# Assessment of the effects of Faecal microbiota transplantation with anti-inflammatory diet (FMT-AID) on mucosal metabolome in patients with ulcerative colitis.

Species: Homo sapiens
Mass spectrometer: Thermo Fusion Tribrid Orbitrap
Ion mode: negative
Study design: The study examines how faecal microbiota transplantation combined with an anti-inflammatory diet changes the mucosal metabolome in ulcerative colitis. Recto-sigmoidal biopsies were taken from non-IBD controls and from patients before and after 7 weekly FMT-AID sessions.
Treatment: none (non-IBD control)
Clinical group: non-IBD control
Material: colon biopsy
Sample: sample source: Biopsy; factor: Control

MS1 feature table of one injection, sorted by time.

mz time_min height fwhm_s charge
112.0516 0.11 3.3e4 21 -
111.0199 0.14 2.4e5 29 -
181.0717 0.14 1.6e5 23 -
209.0666 0.14 5.6e4 17 -
207.8368 0.16 1.3e5 28 -
205.8397 0.16 1.3e5 30 -
259.8164 0.28 3.6e4 24 -
255.8223 0.34 1.1e5 26 -
257.8194 0.37 1.1e5 26 -
384.9359 0.37 2.1e4 21 -
112.9876 0.37 1.7e4 21 -
136.8630 0.40 1.5e5 12 -
187.8736 0.45 6.0e4 21 -
228.9604 0.45 3.3e4 9 -
223.9023 0.45 2.3e4 9 -
264.9279 0.48 2.3e5 7 -
173.9263 0.48 2.0e5 7 -
129.9364 0.48 1.6e5 7 -
100.9336 0.48 1.4e5 7 -
170.8332 0.48 1.3e5 7 -
144.9234 0.48 1.3e5 7 -
168.8363 0.48 8.9e4 9 -
134.8946 0.48 6.7e4 5 -
116.9210 0.48 6.6e4 7 -
86.9937 0.48 5.7e4 7 -
204.9668 0.48 5.5e4 7 -
365.8848 0.48 4.3e4 10 -
166.9243 0.48 4.2e4 7 -
226.9183 0.48 4.0e4 12 -
304.9143 0.51 2.7e5 5 -
408.9348 0.51 2.1e5 10 1
146.9612 0.51 1.8e5 9 -
206.9728 0.51 1.7e5 10 -
102.9887 0.51 1.4e5 7 -
454.9279 0.51 1.1e5 5 -
132.9234 0.51 9.2e4 9 -
178.9490 0.51 9.1e4 9 -
158.9825 0.51 6.6e4 7 -
202.1199 0.51 4.6e4 7 -
158.9817 0.51 3.8e4 7 -
152.9785 0.51 2.9e4 7 -
427.9314 0.51 2.1e4 9 -
198.9228 0.51 1.8e4 7 -
424.9104 0.54 2.5e5 5 -
492.8976 0.54 1.4e5 10 -
173.0069 0.54 7.1e4 10 -
242.9408 0.57 2.8e5 5 -
142.9962 0.57 1.4e5 7 -
158.9715 0.60 2.0e4 10 -
145.0981 0.63 2.8e5 7 -
205.0831 0.63 1.8e5 7 -
115.0512 0.63 1.2e5 5 -
251.0877 0.66 1.2e5 11 -
113.0244 0.69 2.3e5 10 -
239.1151 0.69 2.3e5 5 -
189.0517 0.69 2.2e5 7 -
161.0450 0.69 2.0e5 9 -
251.9896 0.69 1.9e5 8 -
119.0344 0.69 1.8e5 9 -
389.1337 0.69 1.8e5 7 -
237.0917 0.69 1.8e5 7 -
130.0509 0.69 1.1e5 12 -
283.0805 0.69 7.0e4 12 -
233.0433 0.72 2.9e5 5 -
407.0774 0.72 2.8e5 5 -
168.0278 0.72 2.8e5 7 -
276.0540 0.72 2.4e5 8 -
175.0724 0.72 2.0e5 8 -
143.0350 0.72 1.5e5 10 -
378.0911 0.72 1.4e5 16 -
287.0499 0.72 1.4e5 7 -
133.0270 0.72 1.2e5 7 -
173.4686 0.72 1.2e5 14 -
217.0292 0.72 1.1e5 7 -
189.0192 0.75 2.8e5 7 -
132.0320 0.75 2.8e5 8 -
232.0468 0.75 2.7e5 7 -
279.0391 0.75 2.3e5 8 -
157.0157 0.75 2.3e5 8 -
146.0512 0.75 2.2e5 7 -
133.0119 0.75 2.2e5 8 -
103.0244 0.75 2.2e5 7 -
201.0229 0.75 1.9e5 8 -
188.0227 0.75 1.9e5 7 -
275.0552 0.75 1.8e5 7 -
230.0509 0.75 1.7e5 7 -
129.0208 0.75 1.5e5 7 -
145.0317 0.75 1.5e5 7 -
202.0248 0.75 1.4e5 8 -
542.1386 0.75 1.2e5 10 -
161.0241 0.75 1.2e5 8 -
149.0298 0.75 9.7e4 7 -
132.0257 0.75 9.2e4 7 -
171.0412 0.75 9.2e4 7 -
160.0277 0.75 8.3e4 8 -
246.0320 0.75 8.1e4 7 -
334.0950 0.75 8.0e4 16 -
292.0322 0.75 8.0e4 8 -
101.0051 0.75 6.3e4 10 -
487.1793 0.77 2.8e5 7 -
